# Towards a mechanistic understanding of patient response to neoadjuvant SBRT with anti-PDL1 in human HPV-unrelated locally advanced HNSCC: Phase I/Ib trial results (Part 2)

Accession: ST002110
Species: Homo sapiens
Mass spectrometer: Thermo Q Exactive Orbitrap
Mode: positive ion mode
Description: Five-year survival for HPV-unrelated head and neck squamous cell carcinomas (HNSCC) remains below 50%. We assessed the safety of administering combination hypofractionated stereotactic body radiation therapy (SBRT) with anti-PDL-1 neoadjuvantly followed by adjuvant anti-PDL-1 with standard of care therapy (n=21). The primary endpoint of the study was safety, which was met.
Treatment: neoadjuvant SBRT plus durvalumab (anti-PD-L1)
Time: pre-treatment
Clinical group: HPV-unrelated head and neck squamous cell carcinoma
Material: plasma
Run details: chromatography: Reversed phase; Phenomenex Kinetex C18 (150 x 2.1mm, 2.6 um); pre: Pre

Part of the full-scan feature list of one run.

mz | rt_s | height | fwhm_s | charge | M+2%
103.011 | 228 | 2.0e5 | 4 | - | -
151.950 | 228 | 1.7e5 | 13 | - | -
311.162 | 228 | 1.6e5 | 3 | - | -
289.640 | 228 | 1.6e5 | 4 | - | -
421.265 | 228 | 1.6e5 | 4 | - | -
131.023 | 228 | 1.6e5 | 5 | - | -
95.003 | 228 | 1.5e5 | 4 | - | -
811.667 | 228 | 1.3e5 | 3 | - | -
310.153 | 228 | 1.3e5 | 2 | - | -
216.986 | 228 | 1.3e5 | 2 | - | -
494.323 | 228 | 1.3e5 | 2 | - | -
343.285 | 228 | 1.3e5 | 4 | - | -
328.878 | 228 | 1.2e5 | 4 | - | -
313.928 | 228 | 1.1e5 | 2 | - | -
105.963 | 228 | 1.0e5 | 6 | - | -
379.243 | 228 | 9.5e4 | 2 | - | -
675.543 | 228 | 9.0e4 | 2 | - | -
729.590 | 228 | 8.5e4 | 2 | - | -
151.005 | 228 | 8.5e4 | 2 | - | -
131.021 | 228 | 3.3e5 | 2 | - | -
104.008 | 228 | 2.5e5 | 3 | - | -
161.995 | 228 | 1.7e5 | 4 | - | -
311.661 | 228 | 1.7e5 | 5 | - | -
289.631 | 228 | 1.5e5 | 3 | - | -
134.032 | 228 | 1.2e5 | 5 | - | -
125.964 | 228 | 1.2e5 | 2 | - | -
193.999 | 228 | 1.2e5 | 5 | - | -
96.515 | 228 | 1.2e5 | 16 | - | -
202.509 | 228 | 9.7e4 | 10 | - | -
211.010 | 229 | 3.2e5 | 5 | - | -
115.517 | 229 | 1.2e5 | 4 | - | -
104.955 | 229 | 1.1e5 | 3 | - | -
300.641 | 229 | 8.2e4 | 4 | - | -
134.530 | 229 | 2.5e5 | 5 | - | -
788.613 | 229 | 2.5e5 | 3 | - | -
420.763 | 229 | 2.5e5 | 4 | - | -
289.132 | 229 | 2.3e5 | 6 | - | -
401.263 | 229 | 2.2e5 | 5 | - | -
400.265 | 229 | 2.2e5 | 4 | - | -
243.002 | 229 | 2.0e5 | 9 | - | -
121.023 | 229 | 2.0e5 | 4 | - | -
483.981 | 229 | 1.8e5 | 4 | - | -
95.060 | 229 | 1.6e5 | 9 | - | -
122.964 | 229 | 1.6e5 | 3 | - | -
210.016 | 229 | 1.5e5 | 4 | - | -
85.067 | 229 | 9.8e4 | 8 | - | -
192.022 | 229 | 4.0e5 | 21 | - | -
419.755 | 229 | 1.4e5 | 4 | - | -
204.011 | 229 | 1.3e5 | 7 | - | -
125.956 | 229 | 1.1e5 | 4 | - | -
230.005 | 229 | 1.1e5 | 5 | - | -
108.961 | 229 | 1.1e5 | 14 | - | -
188.978 | 230 | 3.9e5 | 9 | - | -
117.028 | 230 | 3.8e5 | 4 | - | -
102.128 | 230 | 3.4e5 | 7 | - | -
142.991 | 230 | 3.3e5 | 9 | - | -
481.981 | 230 | 3.2e5 | 5 | - | -
344.014 | 230 | 2.8e5 | 5 | - | -
92.503 | 230 | 2.8e5 | 6 | - | -
125.964 | 230 | 1.5e5 | 2 | - | -
133.930 | 230 | 1.5e5 | 5 | - | -
70.991 | 230 | 1.3e5 | 14 | - | -
150.988 | 230 | 1.3e5 | 6 | - | -
92.006 | 230 | 1.1e5 | 5 | - | -
528.006 | 230 | 9.5e4 | 3 | - | -
349.007 | 230 | 3.8e5 | 10 | - | -
70.492 | 230 | 3.7e5 | 2 | - | -
100.956 | 230 | 3.3e5 | 5 | - | -
484.979 | 230 | 3.2e5 | 4 | - | -
81.045 | 230 | 2.7e5 | 15 | - | -
118.028 | 230 | 2.4e5 | 9 | - | -
159.989 | 230 | 2.0e5 | 8 | - | -
184.018 | 230 | 2.0e5 | 6 | - | -
154.967 | 230 | 2.0e5 | 6 | - | -
183.985 | 230 | 1.8e5 | 5 | - | -
173.030 | 230 | 1.6e5 | 5 | - | -
108.523 | 230 | 1.5e5 | 3 | - | -
489.958 | 230 | 1.5e5 | 4 | - | -
401.762 | 230 | 1.5e5 | 5 | - | -
378.242 | 230 | 1.5e5 | 5 | - | -
146.989 | 230 | 1.5e5 | 7 | - | -
219.981 | 230 | 1.4e5 | 3 | - | -
408.246 | 230 | 1.4e5 | 4 | - | -
141.951 | 230 | 1.2e5 | 6 | - | -
184.010 | 230 | 1.1e5 | 7 | - | -
244.997 | 230 | 1.0e5 | 9 | - | -
142.984 | 230 | 3.7e5 | 6 | - | -
525.008 | 230 | 3.6e5 | 5 | 1 | 40
133.993 | 230 | 3.4e5 | 5 | - | -
166.980 | 230 | 3.4e5 | 5 | - | -
69.993 | 230 | 2.7e5 | 6 | - | -
79.498 | 230 | 2.7e5 | 12 | - | -
118.527 | 230 | 2.5e5 | 6 | - | -
325.937 | 230 | 1.9e5 | 9 | - | -
380.255 | 230 | 1.9e5 | 5 | - | -
166.999 | 230 | 1.7e5 | 6 | - | -
326.937 | 230 | 1.6e5 | 5 | - | -
369.351 | 230 | 1.4e5 | 4 | - | -
225.986 | 230 | 1.4e5 | 9 | - | -
179.991 | 230 | 1.4e5 | 5 | - | -
102.066 | 230 | 1.3e5 | 13 | - | -
367.991 | 230 | 1.1e5 | 3 | - | -
153.948 | 230 | 1.1e5 | 13 | - | -
342.014 | 230 | 1.0e5 | 3 | - | -
142.980 | 230 | 8.2e4 | 2 | - | -
313.928 | 230 | 7.2e4 | 2 | - | -
113.518 | 231 | 3.5e5 | 6 | - | -
112.522 | 231 | 2.3e5 | 3 | - | -
302.019 | 231 | 1.5e5 | 5 | - | -
92.006 | 231 | 1.4e5 | 3 | - | -
315.852 | 231 | 9.0e4 | 3 | - | -
329.030 | 231 | 8.6e4 | 6 | - | -
314.853 | 231 | 7.9e4 | 2 | - | -
92.037 | 231 | 9.0e4 | 4 | - | -
133.063 | 231 | 8.0e4 | 4 | - | -
284.910 | 231 | 3.5e5 | 8 | - | -
70.492 | 231 | 3.1e5 | 1 | - | -
125.972 | 231 | 2.5e5 | 5 | - | -
202.010 | 231 | 1.6e5 | 7 | - | -
193.006 | 231 | 8.2e4 | 3 | - | -
145.980 | 232 | 3.3e5 | 7 | - | -
121.958 | 232 | 1.9e5 | 5 | - | -
323.884 | 232 | 1.9e5 | 5 | - | -
334.911 | 232 | 1.7e5 | 4 | - | -
286.906 | 232 | 1.6e5 | 8 | - | -
324.882 | 232 | 1.5e5 | 4 | - | -
145.954 | 232 | 1.3e5 | 6 | - | -
194.096 | 232 | 1.3e5 | 5 | - | -
381.985 | 232 | 1.1e5 | 4 | - | -
107.019 | 232 | 9.9e4 | 3 | - | -
94.547 | 232 | 9.1e4 | 3 | - | -
203.994 | 232 | 8.9e4 | 5 | - | -
195.087 | 232 | 8.5e4 | 4 | - | -
209.024 | 232 | 8.3e4 | 3 | - | -
101.011 | 232 | 8.2e4 | 3 | - | -
215.128 | 232 | 9.4e4 | 7 | - | -
346.849 | 233 | 5.4e4 | 3 | - | -
88.112 | 234 | 1.3e5 | 3 | - | -
189.959 | 234 | 6.9e4 | 3 | - | -
72.937 | 234 | 2.8e5 | 2 | - | -
337.014 | 234 | 6.0e4 | 3 | - | -
311.856 | 234 | 2.1e5 | 8 | - | -
407.755 | 234 | 2.0e5 | 2 | - | -
230.005 | 234 | 1.1e5 | 3 | - | -
217.954 | 234 | 8.4e4 | 3 | - | -
280.915 | 235 | 3.3e5 | 6 | - | -
125.038 | 235 | 7.7e4 | 5 | - | -
70.492 | 235 | 3.3e5 | 9 | - | -
202.973 | 235 | 3.1e5 | 9 | - | -
69.993 | 235 | 2.7e5 | 4 | - | -
241.883 | 235 | 2.4e5 | 7 | - | -
203.971 | 235 | 2.3e5 | 3 | - | -
132.957 | 235 | 2.3e5 | 9 | - | -
190.967 | 235 | 2.0e5 | 8 | - | -
244.000 | 235 | 1.5e5 | 7 | - | -
313.854 | 235 | 1.5e5 | 3 | - | -
254.915 | 235 | 1.4e5 | 3 | - | -
153.138 | 235 | 1.3e5 | 6 | - | -
89.002 | 235 | 1.2e5 | 2 | - | -
325.881 | 235 | 1.0e5 | 7 | - | -
113.071 | 235 | 1.0e5 | 5 | - | -
517.958 | 235 | 1.0e5 | 3 | - | -
105.963 | 235 | 9.7e4 | 8 | - | -
94.547 | 235 | 8.7e4 | 3 | - | -
161.995 | 235 | 8.1e4 | 4 | - | -
119.514 | 235 | 6.9e4 | 3 | - | -
210.016 | 235 | 6.2e4 | 3 | - | -
169.006 | 235 | 1.5e5 | 11 | - | -
87.004 | 236 | 1.8e5 | 12 | - | -
98.016 | 236 | 1.5e5 | 3 | - | -
77.001 | 236 | 9.3e4 | 6 | - | -
103.050 | 236 | 7.3e4 | 4 | - | -
105.954 | 236 | 5.8e4 | 5 | - | -
81.520 | 236 | 2.7e5 | 13 | - | -
151.996 | 236 | 1.2e5 | 10 | - | -
89.002 | 236 | 1.1e5 | 6 | - | -
131.035 | 237 | 2.8e5 | 3 | - | -
133.033 | 237 | 2.2e5 | 3 | - | -
112.522 | 237 | 1.0e5 | 9 | - | -
483.981 | 237 | 9.2e4 | 3 | - | -
229.011 | 237 | 9.1e4 | 2 | - | -
487.962 | 237 | 8.6e4 | 10 | - | -
482.984 | 237 | 8.2e4 | 4 | - | -
157.006 | 237 | 4.0e5 | 9 | - | -
320.884 | 237 | 3.9e5 | 5 | - | -
330.915 | 237 | 3.8e5 | 12 | - | -
142.984 | 237 | 2.7e5 | 6 | - | -
241.001 | 237 | 2.6e5 | 5 | - | -
197.037 | 237 | 2.4e5 | 8 | - | -
290.886 | 237 | 2.1e5 | 5 | - | -
145.954 | 237 | 1.7e5 | 5 | - | -
167.982 | 237 | 1.6e5 | 15 | - | -
103.955 | 237 | 1.6e5 | 6 | - | -
316.891 | 237 | 1.6e5 | 7 | - | -
333.914 | 237 | 1.4e5 | 3 | - | -
319.888 | 237 | 1.4e5 | 5 | - | -
242.022 | 237 | 1.2e5 | 8 | - | -
219.499 | 237 | 1.1e5 | 2 | - | -
108.015 | 237 | 1.1e5 | 5 | - | -
115.979 | 237 | 1.0e5 | 2 | - | -
